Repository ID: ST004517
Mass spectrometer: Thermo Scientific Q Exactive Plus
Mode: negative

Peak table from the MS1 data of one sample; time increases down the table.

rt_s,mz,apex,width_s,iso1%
190,198.937,4.5e5,107,-
190,215.039,3.7e5,7,9
190,332.183,1.2e5,10,17
190,226.036,1.9e5,8,9
190,183.030,9.7e4,9,-
192,231.135,5.5e5,9,-
192,217.120,3.2e5,8,8
192,270.099,1.9e5,11,14
192,239.057,1.8e5,28,13
194,345.178,9.6e4,10,16
195,89.025,7.2e5,8,-
195,318.168,1.5e5,10,17
196,232.029,1.1e5,8,9
196,112.986,4.5e5,4,-
198,316.152,2.5e5,12,13
199,225.125,1.3e5,10,12
199,179.035,1.1e5,23,-
200,203.083,3.2e5,72,12
200,245.115,6.2e5,8,11
201,163.007,9.9e4,8,8
202,269.067,8.5e5,16,-
202,315.073,7.7e5,11,12
202,228.034,2.5e5,8,11
203,302.173,1.9e5,8,14
203,270.071,1.1e5,16,-
204,112.986,4.8e5,3,-
204,437.215,2.5e5,6,20
204,332.097,1.1e5,9,11
204,286.091,9.4e4,9,10
206,344.183,1.8e5,11,16
207,112.986,4.8e5,4,-
207,207.932,2.9e5,108,-
209,288.157,2.3e5,10,13
211,207.088,8.3e5,9,8
211,89.025,7.0e5,4,-
214,235.926,2.9e5,262,-
216,112.986,4.6e5,9,-
216,221.067,1.4e5,7,7
218,146.966,1.8e5,28,-
218,201.125,5.5e5,7,11
218,240.052,3.4e5,7,12
222,231.135,4.3e5,6,11
222,346.162,1.2e5,7,18
223,88.988,4.5e5,17,-
225,189.077,2.2e5,7,9
225,332.063,1.6e5,8,13
226,251.057,4.1e5,7,13
227,227.141,1.8e5,8,11
227,217.072,1.4e5,10,9
228,570.136,2.4e5,4,22
229,158.083,3.1e5,8,8
229,245.115,7.8e5,6,9
229,227.104,1.9e5,6,13
229,330.168,1.3e5,6,12
231,283.094,3.3e5,5,12
231,202.109,1.4e5,7,11
233,182.046,1.2e5,5,9
233,358.199,2.8e5,5,18
234,160.041,1.3e5,5,-
234,112.986,5.1e5,19,-
234,258.146,1.6e5,6,16
235,236.057,7.9e5,5,12
235,302.136,1.7e5,5,11
236,297.110,9.7e4,5,14
236,175.098,1.4e5,5,8
237,554.141,3.4e5,5,22
237,374.110,2.2e5,5,17
237,359.158,1.6e5,5,17
237,209.094,1.5e5,61,-
238,165.031,6.2e5,5,7
238,189.077,2.5e5,5,8
239,344.183,4.2e5,5,14
240,239.057,2.8e5,10,11
240,189.041,1.4e5,5,-
240,332.147,1.1e5,4,12
241,269.115,1.2e5,5,12
242,184.062,7.6e5,5,9
242,187.062,2.5e5,6,8
244,229.156,9.6e5,5,12
244,231.135,2.6e5,5,11
244,244.131,2.5e5,5,9
244,286.178,1.3e5,4,14
244,145.051,9.9e5,10,-
245,301.152,9.9e4,4,11
245,366.106,9.8e4,3,-
247,203.057,3.1e5,4,9
247,288.157,3.0e5,5,11
247,316.152,2.7e5,5,12
247,273.062,1.8e5,5,11
248,202.109,1.1e5,5,-
249,117.056,9.7e5,5,5
250,469.210,1.2e5,3,26
251,358.199,2.8e5,4,16
251,131.072,1.6e5,10,6
251,176.039,1.3e5,11,-
252,146.054,2.7e5,4,11
252,101.061,2.6e5,5,-
253,246.100,1.9e5,4,13
253,297.110,4.7e5,4,13
253,149.028,4.3e5,5,5
253,360.105,2.8e5,4,15
253,227.104,2.2e5,4,11
253,258.146,1.7e5,4,12
253,342.168,1.3e5,5,16
253,180.067,1.1e5,4,-
255,176.039,3.1e5,4,7
255,343.061,1.3e5,3,15
257,723.294,2.9e5,12,32
257,225.089,1.9e5,5,10
257,217.108,1.6e5,5,11
257,477.125,1.6e5,9,17
257,330.204,3.7e5,4,17
257,279.085,1.4e5,4,-
258,329.183,9.6e4,6,-
259,272.162,4.5e5,4,14
259,251.104,9.9e4,4,14
260,885.398,1.1e5,14,-
261,112.986,5.7e5,39,-
261,302.172,2.7e5,5,15
261,251.056,1.1e5,9,-
261,214.109,1.1e5,4,-
261,373.173,4.7e5,4,15
261,315.073,1.7e5,4,14
262,316.152,5.7e5,5,15
262,545.130,5.3e5,3,24
262,187.061,2.0e5,4,7
262,316.188,1.7e5,4,17
262,235.145,9.4e4,4,-
263,278.115,1.2e5,4,16
263,350.136,1.3e5,4,17
264,143.071,8.7e5,5,7
264,161.082,1.8e5,4,-
264,363.189,1.1e5,5,14
265,346.162,2.9e5,6,13
265,101.061,2.3e5,4,-
265,300.193,2.1e5,4,13
266,344.183,3.2e5,4,15
266,305.118,1.8e5,4,23
266,219.124,9.8e4,5,-
266,123.045,9.5e4,4,-
267,310.007,1.5e5,3,-
267,365.136,1.1e5,9,23
268,430.177,1.3e5,4,26
268,292.131,1.3e5,3,13
268,387.189,1.2e5,6,21
268,227.104,1.4e5,4,12
269,259.130,1.0e6,3,12
269,189.077,3.0e5,4,8
269,322.141,1.9e5,4,15
269,431.120,1.3e5,44,-
270,286.178,2.3e5,3,12
270,374.157,1.2e5,4,18
270,232.119,9.8e4,4,-
270,243.135,9.7e4,4,-
271,304.134,1.3e5,4,-
271,258.146,1.1e5,5,-
271,349.013,1.2e5,9,-
272,271.070,3.0e5,7,11
272,249.088,2.9e5,4,16
272,429.154,2.4e5,3,24
272,116.051,2.3e5,4,-
272,406.136,1.3e5,3,-
272,204.081,1.3e5,4,-
272,431.230,9.4e4,4,31
272,89.025,7.7e5,79,-
272,99.045,2.1e5,4,-
272,330.204,1.1e5,4,-
273,178.055,9.6e5,5,6
273,358.199,3.4e5,4,18
273,336.157,1.3e5,7,19
273,272.162,9.4e4,4,-
273,236.057,5.3e5,4,14
274,330.168,2.2e5,9,-
274,329.136,1.2e5,4,-
276,235.109,2.1e5,4,13
276,388.173,1.4e5,4,-
277,288.157,2.3e5,4,11
277,265.120,1.1e5,4,14
278,265.093,3.3e5,3,12
279,332.183,1.3e5,4,13
279,210.041,1.5e5,5,14
280,723.293,3.4e5,4,36
280,372.214,2.2e5,4,18
280,279.099,2.2e5,4,12
281,216.124,6.4e5,3,9
281,316.152,1.6e5,4,12
281,533.247,1.4e5,4,28
281,394.162,1.2e5,4,-
281,138.020,6.9e5,5,-
281,324.023,3.7e5,3,11
281,312.193,1.2e5,8,-
282,241.029,1.2e5,4,-
282,278.115,9.5e4,4,21
284,252.088,3.2e5,4,14
284,186.023,5.0e5,4,9
284,142.033,1.4e5,4,-
284,221.103,9.6e4,3,-
285,388.173,2.2e5,4,-
285,267.091,1.5e5,3,-
285,293.115,9.6e5,4,15
